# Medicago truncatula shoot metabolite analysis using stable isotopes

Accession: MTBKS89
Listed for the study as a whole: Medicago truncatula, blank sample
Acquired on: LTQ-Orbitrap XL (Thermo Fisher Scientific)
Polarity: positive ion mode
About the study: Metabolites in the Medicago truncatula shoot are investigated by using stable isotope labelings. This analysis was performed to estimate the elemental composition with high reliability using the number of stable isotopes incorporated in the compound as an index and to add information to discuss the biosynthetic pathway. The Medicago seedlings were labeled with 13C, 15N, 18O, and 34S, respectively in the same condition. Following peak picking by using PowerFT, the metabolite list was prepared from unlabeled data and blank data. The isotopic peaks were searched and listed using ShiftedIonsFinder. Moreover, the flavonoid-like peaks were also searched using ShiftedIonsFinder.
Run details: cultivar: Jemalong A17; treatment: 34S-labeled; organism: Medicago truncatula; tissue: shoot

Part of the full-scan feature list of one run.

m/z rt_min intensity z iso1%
523.187 6.54 6.4e5 1 20
1185.401 6.54 5.1e5 1 45
289.092 6.54 5.0e5 1 15
490.177 6.54 4.7e5 - -
251.076 6.54 4.4e5 1 11
505.177 6.54 4.0e5 1 20
127.039 6.54 3.7e5 - -
515.172 6.54 3.6e5 1 18
144.066 6.54 3.4e5 - -
361.134 6.54 2.9e5 - -
362.097 6.54 2.5e5 2 34
533.155 6.54 2.4e5 2 43
173.056 6.54 2.4e5 - -
843.285 6.54 2.3e5 - -
857.289 6.54 2.1e5 1 30
441.101 6.54 1.8e5 - -
432.171 6.54 1.6e5 1 22
353.120 6.54 1.5e5 - -
206.085 6.54 1.3e5 - -
217.082 6.54 1.3e5 - -
1027.357 6.54 1.2e5 - -
506.348 6.54 1.1e5 - -
559.199 6.54 1.0e5 - -
211.552 6.54 1.0e5 - -
198.097 6.54 1.0e5 - -
501.168 6.57 4.1e5 1 19
317.095 6.57 3.5e5 - -
231.134 6.57 2.3e5 - -
504.193 6.57 2.2e5 - -
286.113 6.57 1.9e5 - -
418.156 6.57 1.4e5 - -
282.081 6.57 1.4e5 - -
576.225 6.57 1.4e5 - -
441.119 6.57 1.3e5 - -
427.131 6.57 1.3e5 - -
800.304 6.57 1.2e5 - -
270.061 6.57 1.2e5 - -
503.209 6.59 3.7e5 1 19
162.076 6.59 3.7e5 - -
238.092 6.59 3.1e5 - -
202.082 6.59 2.9e5 - -
476.198 6.59 2.7e5 1 17
400.181 6.59 2.5e5 - -
443.162 6.59 2.2e5 - -
170.056 6.59 1.4e5 - -
148.097 6.59 1.3e5 - -
382.146 6.59 1.2e5 - -
292.125 6.59 1.2e5 - -
465.182 6.59 1.2e5 - -
649.217 6.62 4.1e5 1 26
461.173 6.62 3.3e5 1 12
644.261 6.62 3.2e5 1 21
569.229 6.62 3.0e5 - -
105.055 6.62 2.6e5 - -
665.191 6.62 1.9e5 - -
627.235 6.62 1.9e5 - -
447.171 6.62 1.5e5 - -
418.192 6.62 1.2e5 - -
672.256 6.62 1.2e5 - -
345.150 6.62 1.0e5 - -
175.108 6.65 1.6e5 - -
272.113 6.65 1.0e5 - -
353.084 6.68 7.1e5 1 13
195.088 6.68 5.2e5 1 9
204.087 6.68 4.6e5 - -
187.108 6.68 2.6e5 - -
103.050 6.68 2.2e5 - -
190.119 6.68 2.0e5 - -
491.183 6.68 2.0e5 - -
354.151 6.68 2.0e5 - -
679.227 6.68 1.7e5 - -
157.097 6.68 1.5e5 - -
244.079 6.68 1.4e5 - -
305.134 6.68 1.3e5 - -
260.053 6.68 1.3e5 - -
229.057 6.68 1.1e5 - -
117.055 6.68 1.1e5 - -
322.150 6.68 9.9e4 - -
133.063 6.71 1.3e5 - -
335.064 6.74 6.7e5 1 16
175.119 6.74 5.8e5 - -
143.081 6.74 2.5e5 - -
199.044 6.77 3.4e5 - -
171.017 6.77 1.5e5 - -
205.082 6.77 1.0e5 - -
176.011 6.79 4.9e5 - -
110.060 6.79 4.7e5 1 8
160.037 6.79 3.7e5 - -
306.049 6.79 3.7e5 - -
155.043 6.79 2.1e5 - -
239.114 6.79 1.2e5 - -
258.097 6.82 4.3e5 - -
189.039 6.82 2.6e5 - -
138.064 6.82 1.8e5 - -
242.077 6.82 1.8e5 - -
138.067 6.82 1.6e5 - -
167.091 6.82 1.6e5 - -
329.144 6.82 1.2e5 - -
224.077 6.84 4.7e5 1 7
299.160 6.84 4.7e5 1 15
175.108 6.84 2.8e5 - -
312.130 6.84 2.4e5 - -
357.114 6.84 1.7e5 - -
445.167 6.87 3.7e5 1 18
221.077 6.87 3.6e5 - -
351.069 6.87 3.6e5 1 11
118.086 6.87 3.5e5 - -
445.193 6.87 3.5e5 1 22
263.087 6.87 2.5e5 - -
471.096 6.87 2.1e5 - -
277.103 6.87 1.4e5 - -
331.143 6.87 1.2e5 - -
173.034 6.87 1.2e5 - -
265.014 6.87 1.1e5 - -
226.055 6.90 5.8e5 1 8
224.059 6.90 2.0e5 - -
125.986 6.90 1.3e5 - -
197.090 6.92 2.2e5 - -
213.064 6.92 1.8e5 - -
225.061 6.92 1.4e5 - -
487.061 6.92 1.0e5 - -
240.034 6.95 5.6e5 1 10
255.098 6.95 4.1e5 - -
238.038 6.95 3.3e5 - -
112.076 6.95 2.2e5 - -
232.129 6.95 2.0e5 - -
129.102 6.95 1.8e5 - -
272.088 6.95 1.8e5 - -
306.130 6.95 1.6e5 - -
384.150 6.95 1.6e5 - -
517.224 6.95 1.5e5 - -
143.034 6.95 1.3e5 - -
244.034 6.95 1.3e5 - -
131.118 6.95 1.2e5 - -
123.055 6.95 1.1e5 - -
161.526 6.95 1.1e5 - -
457.117 6.97 5.5e5 - -
203.103 6.97 4.6e5 - -
473.082 6.97 3.9e5 - -
237.044 6.97 1.7e5 - -
324.165 6.99 7.3e5 - -
129.055 6.99 5.1e5 - -
284.124 6.99 4.7e5 - -
343.135 6.99 2.4e5 - -
211.081 6.99 2.2e5 - -
399.081 6.99 1.8e5 - -
206.102 6.99 1.5e5 - -
286.113 6.99 1.5e5 - -
228.171 7.02 3.6e5 - -
349.111 7.02 3.4e5 - -
445.103 7.02 3.1e5 - -
275.070 7.02 2.5e5 - -
278.087 7.02 2.5e5 - -
365.085 7.02 2.5e5 - -
170.034 7.02 2.2e5 - -
459.183 7.02 1.7e5 - -
198.097 7.02 1.1e5 - -
282.060 7.02 1.0e5 - -
247.079 7.05 7.2e5 - -
263.053 7.05 5.8e5 - -
263.099 7.05 5.3e5 - -
245.060 7.05 5.2e5 - -
471.209 7.05 5.0e5 - -
119.070 7.05 4.3e5 - -
212.113 7.05 3.9e5 - -
217.068 7.05 3.4e5 - -
354.025 7.05 3.2e5 - -
212.075 7.05 2.9e5 - -
124.039 7.05 2.3e5 - -
355.032 7.05 2.3e5 - -
235.093 7.05 2.2e5 - -
489.113 7.05 2.2e5 - -
475.189 7.05 1.7e5 - -
357.151 7.05 1.6e5 - -
140.082 7.05 1.5e5 - -
173.042 7.05 1.4e5 - -
187.108 7.05 1.4e5 - -
558.241 7.05 1.3e5 - -
425.177 7.05 1.2e5 - -
260.197 7.05 1.2e5 - -
222.097 7.05 1.1e5 - -
244.070 7.05 1.1e5 - -
130.602 7.05 1.1e5 - -
325.071 7.05 1.0e5 - -
291.130 7.07 7.3e5 - -
244.093 7.07 7.0e5 - -
300.129 7.07 6.8e5 - -
152.056 7.07 6.4e5 - -
175.071 7.07 6.2e5 - -
101.060 7.07 6.2e5 - -
204.087 7.07 6.0e5 - -
503.209 7.07 5.8e5 - -
147.096 7.07 5.5e5 - -
133.050 7.07 5.2e5 - -
295.102 7.07 5.2e5 - -
356.119 7.07 5.1e5 - -
353.156 7.07 4.9e5 - -
464.188 7.07 4.6e5 - -
249.072 7.07 4.5e5 - -
177.039 7.07 4.3e5 - -
212.103 7.07 4.1e5 - -
167.092 7.07 4.1e5 - -
345.079 7.07 4.1e5 - -
335.095 7.07 4.1e5 - -
265.092 7.07 4.0e5 - -
361.053 7.07 3.9e5 - -
313.113 7.07 3.7e5 - -
279.157 7.07 3.6e5 - -
219.098 7.07 3.6e5 - -
238.092 7.07 3.5e5 - -
107.070 7.07 3.3e5 - -
351.069 7.07 3.2e5 - -
174.040 7.07 3.2e5 - -
445.230 7.07 3.2e5 - -
282.120 7.07 2.9e5 - -
232.118 7.07 2.9e5 - -
455.151 7.07 2.7e5 - -
312.130 7.07 2.5e5 - -
607.209 7.07 2.5e5 1 24
175.060 7.07 2.5e5 - -
105.055 7.07 2.5e5 - -
267.073 7.07 2.4e5 - -
284.098 7.07 2.4e5 - -
277.103 7.07 2.3e5 - -
233.113 7.07 2.3e5 - -
288.108 7.07 2.2e5 - -
210.060 7.07 2.2e5 - -
624.235 7.07 2.2e5 - -
189.076 7.07 2.2e5 - -
325.043 7.07 2.2e5 - -
112.051 7.07 2.1e5 - -
203.114 7.07 1.9e5 - -
314.145 7.07 1.7e5 - -
667.170 7.07 1.7e5 - -
151.097 7.07 1.7e5 - -
374.166 7.07 1.7e5 - -
158.045 7.07 1.6e5 - -
128.082 7.07 1.6e5 - -
174.087 7.07 1.5e5 - -
277.065 7.07 1.5e5 - -
214.032 7.07 1.5e5 - -
160.097 7.07 1.4e5 - -
313.150 7.07 1.4e5 - -
200.447 7.07 1.3e5 - -
459.209 7.07 1.3e5 - -
276.119 7.07 1.2e5 - -
415.156 7.07 1.1e5 - -
165.076 7.07 1.1e5 - -
683.144 7.07 1.1e5 - -
171.065 7.07 1.0e5 - -
361.074 7.07 1.0e5 - -
309.079 7.09 6.4e5 - -
346.125 7.09 4.3e5 - -
182.065 7.09 4.0e5 - -
343.198 7.09 3.4e5 - -
344.134 7.09 3.0e5 - -
112.087 7.09 3.0e5 - -
617.151 7.09 3.0e5 - -
219.134 7.09 2.8e5 - -
308.081 7.09 2.5e5 - -
188.092 7.09 2.4e5 - -
146.045 7.09 2.0e5 - -
328.160 7.09 1.9e5 - -
307.079 7.09 1.8e5 - -
326.145 7.09 1.7e5 - -
219.086 7.09 1.6e5 - -
615.156 7.09 1.5e5 - -
364.066 7.09 1.5e5 - -
401.177 7.09 1.4e5 - -
128.071 7.09 1.4e5 - -
148.097 7.09 1.2e5 - -
240.072 7.09 1.1e5 - -
305.083 7.09 1.0e5 - -
416.213 7.11 7.1e5 1 16
440.177 7.11 4.4e5 1 17
386.202 7.11 2.7e5 - -
342.176 7.11 2.7e5 - -
430.192 7.11 2.3e5 - -
323.029 7.11 1.4e5 - -
400.182 7.11 1.2e5 - -
456.172 7.11 1.1e5 - -
342.140 7.14 2.8e5 - -
152.071 7.14 1.8e5 - -
339.060 7.14 1.5e5 - -
119.083 7.14 1.3e5 - -
460.203 7.16 3.6e5 1 16
282.155 7.16 1.1e5 - -
275.053 7.19 4.0e5 1 9
237.097 7.19 4.0e5 - -
139.050 7.19 1.6e5 - -
231.098 7.19 1.4e5 - -
254.123 7.21 7.1e5 1 10
259.079 7.21 6.0e5 1 9
195.088 7.21 4.7e5 - -
332.069 7.21 1.7e5 - -
235.013 7.21 1.3e5 - -
136.034 7.26 1.0e5 - -
217.130 7.29 5.6e5 - -
247.129 7.29 1.8e5 - -
301.212 7.31 2.1e5 1 16
124.526 7.31 1.1e5 - -
315.228 7.34 1.4e5 1 19
365.105 7.39 2.7e5 - -
202.180 7.42 1.7e5 1 10
155.043 7.42 1.4e5 - -
316.087 7.42 1.1e5 - -
183.992 7.51 1.0e5 - -
307.079 7.54 3.5e5 - -
283.114 7.54 2.9e5 1 10
288.069 7.54 1.3e5 1 14
229.155 7.54 1.1e5 - -
102.055 7.57 6.6e5 - -
195.088 7.57 5.1e5 - -
235.181 7.57 1.3e5 1 15
211.097 7.57 1.2e5 - -
277.068 7.57 1.0e5 - -
171.149 7.66 4.2e5 - -
256.139 7.66 3.6e5 1 11
239.113 7.66 3.1e5 1 10
261.094 7.66 2.4e5 1 10
152.054 7.72 1.3e5 - -
269.123 7.89 2.9e5 1 12
192.050 7.89 1.0e5 - -
152.054 7.92 6.7e5 - -
218.981 7.92 1.0e5 - -
171.149 7.95 4.5e5 - -
312.129 7.95 1.6e5 1 12
340.124 7.98 2.4e5 1 14
150.058 8.01 3.7e5 1 5
222.061 8.04 1.6e5 - -
314.181 8.16 3.5e5 - -
256.129 8.16 1.1e5 - -
263.087 8.28 2.3e5 1 10
195.088 8.41 4.6e5 - -
171.149 8.41 4.3e5 - -
125.986 8.41 3.6e5 - -
146.092 8.41 1.0e5 - -
132.004 8.41 1.0e5 - -
136.062 8.60 1.0e5 - -
227.064 8.69 2.0e5 - -
167.013 8.69 1.6e5 1 7
158.003 8.69 1.4e5 - -
195.088 8.73 4.8e5 - -
171.992 8.73 1.1e5 - -
310.087 8.76 1.1e5 1 11
171.149 8.79 4.4e5 - -
215.016 8.79 3.6e5 - -
125.986 8.79 3.5e5 - -
152.054 8.79 3.1e5 - -
102.055 8.83 5.9e5 - -
210.061 8.83 3.6e5 1 7
193.034 8.83 1.0e5 - -
158.118 8.96 4.6e5 1 10
125.986 9.03 3.7e5 1 3
162.076 9.13 3.0e5 1 7
436.342 9.20 2.8e5 1 27
145.050 9.27 2.2e5 - -
144.541 9.31 2.9e5 - -
163.060 9.34 3.9e5 - -
113.133 9.38 1.6e5 - -
153.547 9.48 4.2e5 - -
130.098 9.48 2.4e5 1 6
145.050 9.52 3.6e5 - -
150.078 9.58 3.8e5 1 7
352.339 9.58 1.9e5 - -
144.541 9.68 3.9e5 - -
153.127 9.68 1.4e5 - -
518.140 9.68 1.0e5 - -
179.070 9.71 1.0e5 - -
147.096 9.74 2.1e5 - -
158.117 9.74 1.4e5 - -
136.061 9.74 1.3e5 - -
330.140 9.77 4.6e5 - -
150.058 9.77 4.4e5 - -
356.119 9.77 2.8e5 - -
335.095 9.77 2.5e5 - -
303.203 9.77 1.4e5 - -
361.074 9.77 1.2e5 - -
313.113 9.77 1.1e5 - -
135.028 9.80 7.2e5 - -
286.150 9.80 6.8e5 1 9
388.144 9.80 6.8e5 - -
217.130 9.80 5.6e5 - -
269.123 9.80 5.3e5 - -
106.049 9.80 3.4e5 - -
133.032 9.80 3.2e5 - -
189.123 9.80 3.0e5 - -
344.134 9.80 2.0e5 - -
231.098 9.80 1.8e5 - -
343.198 9.80 1.8e5 1 21
175.108 9.80 1.7e5 - -
291.130 9.80 1.6e5 - -
295.103 9.80 1.4e5 - -
104.053 9.80 1.4e5 - -
188.092 9.80 1.3e5 - -
332.069 9.80 1.3e5 - -
144.605 9.80 1.2e5 - -
177.039 9.80 1.2e5 - -
624.235 9.80 1.2e5 - -
339.092 9.80 1.1e5 - -
